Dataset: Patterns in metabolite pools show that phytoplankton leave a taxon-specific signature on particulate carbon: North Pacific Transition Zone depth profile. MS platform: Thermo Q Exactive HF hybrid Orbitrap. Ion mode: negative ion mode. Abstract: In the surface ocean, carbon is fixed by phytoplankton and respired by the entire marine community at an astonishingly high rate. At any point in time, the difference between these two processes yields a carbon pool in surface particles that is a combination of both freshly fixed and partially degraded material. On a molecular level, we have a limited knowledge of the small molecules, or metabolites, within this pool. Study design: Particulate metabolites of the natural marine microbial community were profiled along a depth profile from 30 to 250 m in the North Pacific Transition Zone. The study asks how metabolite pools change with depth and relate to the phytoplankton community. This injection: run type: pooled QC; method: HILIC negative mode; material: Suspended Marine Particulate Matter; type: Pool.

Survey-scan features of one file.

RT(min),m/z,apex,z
1.90,94.980,1.4e6,-
1.91,60.948,4.3e5,-
1.96,60.983,1.0e6,-
2.01,60.870,6.6e5,-
2.05,106.040,1.4e6,-
2.08,60.983,1.2e6,-
2.10,103.039,2.0e6,-
2.10,60.870,7.6e5,-
2.11,114.935,2.9e6,-
2.22,115.076,2.3e6,-
2.23,114.935,2.5e6,-
2.25,91.021,2.9e6,-
2.28,237.125,8.8e5,1
2.28,100.960,6.3e5,-
2.29,101.060,4.4e5,-
2.31,60.983,1.1e6,-
2.38,61.017,5.6e5,-
2.40,60.967,9.9e5,-
2.41,107.035,5.4e5,-
2.43,106.040,1.7e6,-
2.43,83.024,7.4e5,-
2.46,61.017,5.3e5,-
2.48,60.983,1.0e6,-
2.49,114.935,2.1e6,-
2.51,60.870,8.0e5,-
2.60,60.870,6.5e5,-
2.61,60.008,3.6e6,-
2.61,61.002,6.3e5,-
2.61,123.901,4.6e5,-
2.66,103.039,1.9e6,-
2.66,94.980,1.4e6,-
2.69,60.983,9.9e5,-
2.72,61.002,5.2e5,-
2.75,83.024,1.1e6,-
2.76,114.935,2.7e6,-
2.76,60.983,1.1e6,-
2.78,103.039,1.7e6,-
2.79,106.040,4.1e6,-
2.79,107.035,9.5e5,-
2.79,132.056,6.8e5,-
2.79,91.029,5.1e5,-
2.79,109.040,4.6e5,-
2.90,337.907,2.8e6,1
2.90,203.869,5.0e5,-
2.92,103.039,1.6e6,-
2.93,60.983,1.0e6,-
3.02,60.870,7.3e5,-
3.04,124.990,5.8e5,-
3.08,60.967,1.1e6,-
3.10,60.983,1.1e6,-
3.10,61.017,4.4e5,-
3.14,123.901,5.3e5,-
3.19,107.035,5.0e5,-
3.22,114.935,3.3e6,1
3.22,205.867,4.8e5,-
3.28,60.983,1.2e6,-
3.34,106.040,1.8e6,-
3.34,83.024,8.7e5,-
3.36,60.967,1.1e6,-
3.36,61.017,7.8e5,-
3.51,60.870,9.4e5,-
3.52,114.935,2.1e6,-
3.52,60.983,1.1e6,-
3.55,61.001,1.3e6,-
3.57,106.040,2.0e6,-
3.57,103.039,1.8e6,-
3.57,83.024,8.6e5,-
3.60,107.035,5.7e5,-
3.75,248.974,1.3e7,-
3.75,106.040,1.6e6,-
3.90,106.040,2.6e6,-
3.90,107.035,9.0e5,-
4.00,115.076,5.0e5,-
4.07,60.983,1.2e6,-
4.10,106.040,1.5e6,-
4.10,60.983,7.7e5,-
4.16,60.870,7.3e5,-
4.21,114.935,3.3e6,-
4.21,337.907,2.8e6,1
4.21,116.934,1.4e6,-
4.21,60.967,1.0e6,-
4.21,61.017,8.0e5,-
4.21,203.869,6.1e5,-
4.21,123.901,4.9e5,-
4.21,205.867,4.6e5,-
4.30,168.050,5.1e5,-
4.50,114.935,2.8e6,-
4.51,103.039,1.6e6,-
4.51,60.870,6.7e5,-
4.59,60.967,9.9e5,-
4.59,61.017,7.2e5,-
4.60,60.870,7.8e5,-
4.69,114.935,2.6e6,-
4.69,106.040,2.1e6,-
4.69,83.024,6.3e5,-
4.69,107.035,5.9e5,-
4.72,115.076,5.3e5,-
4.78,106.040,1.7e6,-
4.86,60.983,1.2e6,-
4.86,60.870,6.7e5,-
4.91,83.024,7.8e5,-
4.94,60.983,1.1e6,-
4.94,61.002,7.7e5,-
5.01,106.040,2.1e6,-
5.06,114.935,2.6e6,-
5.06,61.115,9.3e5,-
5.06,60.870,8.8e5,-
5.07,103.039,1.7e6,-
5.09,107.035,4.8e5,-
5.10,60.967,1.1e6,-
5.10,61.018,4.8e5,-
5.12,61.017,8.3e5,-
5.21,60.983,1.3e6,-
5.27,126.904,3.0e6,-
5.27,217.836,5.7e5,-
5.29,106.040,2.2e6,-
5.29,215.838,1.2e6,-
5.29,83.024,8.0e5,-
5.29,107.035,6.4e5,-
5.30,61.987,4.7e6,-
5.32,114.935,2.8e6,-
5.33,60.983,8.4e5,-
5.36,103.039,1.7e6,-
5.38,60.983,1.3e6,-
5.38,61.002,7.8e5,-
5.41,71.013,6.4e5,-
5.42,61.987,1.0e7,-
5.42,60.008,2.7e6,1
5.42,94.980,1.7e6,-
5.47,114.935,2.3e6,-
5.47,60.983,9.8e5,-
5.53,60.870,7.0e5,-
5.56,60.983,1.4e6,-
5.62,60.967,1.0e6,-
5.63,106.040,3.1e6,-
5.63,107.035,9.7e5,-
5.77,114.935,2.6e6,-
5.77,179.087,1.1e6,-
5.77,61.017,7.9e5,-
5.77,115.076,5.5e5,-
5.77,61.002,5.0e5,-
5.79,60.983,1.1e6,-
5.82,106.040,3.3e6,-
5.82,107.035,1.1e6,-
5.82,109.040,5.7e5,-
5.83,60.967,1.1e6,-
5.83,61.017,5.0e5,-
5.97,61.001,1.2e6,-
6.02,103.039,1.7e6,-
6.02,60.870,8.6e5,-
6.05,114.935,2.7e6,-
6.05,60.983,1.2e6,-
6.08,83.024,1.0e6,-
6.11,106.040,1.6e6,-
6.14,103.039,1.6e6,-
6.17,115.076,5.6e5,-
6.22,60.870,7.0e5,-
6.23,114.935,2.6e6,-
6.28,60.983,1.1e6,-
6.34,60.983,1.2e6,-
6.34,60.870,5.2e5,-
6.34,123.901,4.8e5,-
6.37,60.967,9.9e5,-
6.40,94.980,3.1e6,-
6.40,61.002,5.3e5,-
6.47,114.935,2.1e6,-
6.49,60.870,7.5e5,-
6.52,106.040,2.4e6,-
6.52,83.024,8.5e5,-
6.52,109.040,6.5e5,-
6.52,107.035,6.4e5,-
6.56,61.017,7.6e5,-
6.58,114.935,2.0e6,-
6.67,103.039,1.5e6,-
6.76,106.040,2.7e6,-
6.76,83.024,9.5e5,-
6.76,107.035,7.0e5,-
6.76,109.040,6.3e5,-
6.76,132.056,4.6e5,-
6.86,60.983,1.2e6,-
6.91,114.935,2.1e6,-
6.91,89.023,5.6e5,-
6.91,170.996,4.4e5,-
6.95,106.040,4.9e6,1
6.95,107.035,1.4e6,-
6.95,132.056,8.3e5,-
6.95,109.040,8.0e5,-
6.95,91.029,6.4e5,-
6.95,145.051,5.8e5,-
7.03,60.983,8.8e5,-
7.06,130.086,5.6e5,-
7.09,60.967,8.8e5,-
7.10,61.017,8.6e5,-
7.10,96.959,4.5e5,-
7.13,114.935,1.9e6,-
7.18,83.024,7.4e5,-
7.18,109.040,6.3e5,-
7.25,106.040,2.3e6,-
7.29,114.935,2.1e6,-
7.30,60.008,3.2e6,-
